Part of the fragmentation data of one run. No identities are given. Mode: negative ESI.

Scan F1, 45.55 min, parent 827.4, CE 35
340.7:4
665.1:3
759.4:3
766.2:4
767.3:5
780.4:27
781.1:100
782.1:5
783.2:9
784.3:5
795.4:3
805.3:7
808.3:5
809.9:6

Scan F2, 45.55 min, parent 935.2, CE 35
271.0:23
390.9:5
415.1:4
433.1:12
475.0:5
483.1:4
501.0:100
502.0:4
543.1:23
585.0:11
627.0:8
645.0:22
662.9:91
663.9:3
726.2:3
887.3:3
889.2:3

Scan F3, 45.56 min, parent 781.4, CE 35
262.8:35
322.9:54
340.8:35
457.2:100
529.0:25
558.9:23
617.2:15
618.7:76
619.4:65
661.1:18
701.4:19
703.0:15
720.2:14
734.5:33
735.2:32
736.0:41
737.3:29
738.3:19
758.4:14
761.7:30
763.0:87
763.9:26

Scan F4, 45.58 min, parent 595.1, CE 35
271.0:28
272.0:3
323.0:45
324.2:5
449.0:100
450.1:22
475.0:5
501.0:5

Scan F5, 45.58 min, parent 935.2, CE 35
271.0:22
313.0:3
391.0:4
415.0:4
433.2:10
475.0:7
483.0:4
501.0:100
543.0:20
585.0:16
626.9:8
645.0:21
662.9:92
771.3:4

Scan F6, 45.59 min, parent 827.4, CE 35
663.3:4
741.6:6
744.3:5
747.5:7
757.4:3
766.0:7
780.4:29
781.2:100
782.7:9
783.6:4
791.2:4
793.4:4
802.2:4
805.2:5
809.0:7

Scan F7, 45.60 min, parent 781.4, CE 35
262.8:40
322.9:37
340.9:22
457.2:100
601.3:17
617.1:31
619.0:80
661.1:23
700.4:16
701.5:30
713.6:16
720.0:15
723.6:15
732.6:20
733.8:26
734.9:83
735.9:24
737.0:20
749.1:14
758.7:32
762.3:83
763.1:52

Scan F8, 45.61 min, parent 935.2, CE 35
271.1:23
391.0:5
415.1:4
433.0:13
475.1:8
483.1:4
500.9:100
502.1:5
543.0:21
585.0:19
627.0:9
644.9:21
662.9:92
664.0:3
888.9:3

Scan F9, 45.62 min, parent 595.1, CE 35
271.0:28
272.2:4
323.1:46
324.1:6
449.0:100
450.1:22
501.1:4

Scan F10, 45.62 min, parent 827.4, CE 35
690.5:4
723.2:4
741.2:13
749.3:4
758.1:4
759.1:5
759.8:5
763.0:5
765.5:11
766.3:5
767.5:7
769.5:6
779.6:6
780.9:100
781.9:24
783.0:18
784.2:4
794.0:6
804.1:5
806.4:5
807.3:8
809.3:4

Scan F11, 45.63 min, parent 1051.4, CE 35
506.7:4
524.9:4
617.2:100
618.4:6
625.7:4
635.2:77
636.1:5
668.0:19
669.1:3
677.3:3
709.9:26
711.0:6
727.8:10
779.2:58
1003.1:5
1005.3:12
1007.2:10

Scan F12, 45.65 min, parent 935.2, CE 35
271.0:16
391.0:4
415.0:4
433.1:10
475.1:8
501.0:100
502.1:4
543.0:25
585.0:12
627.1:7
644.9:21
663.0:95
664.1:4

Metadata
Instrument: Thermo Scientific LTQ FT
Repository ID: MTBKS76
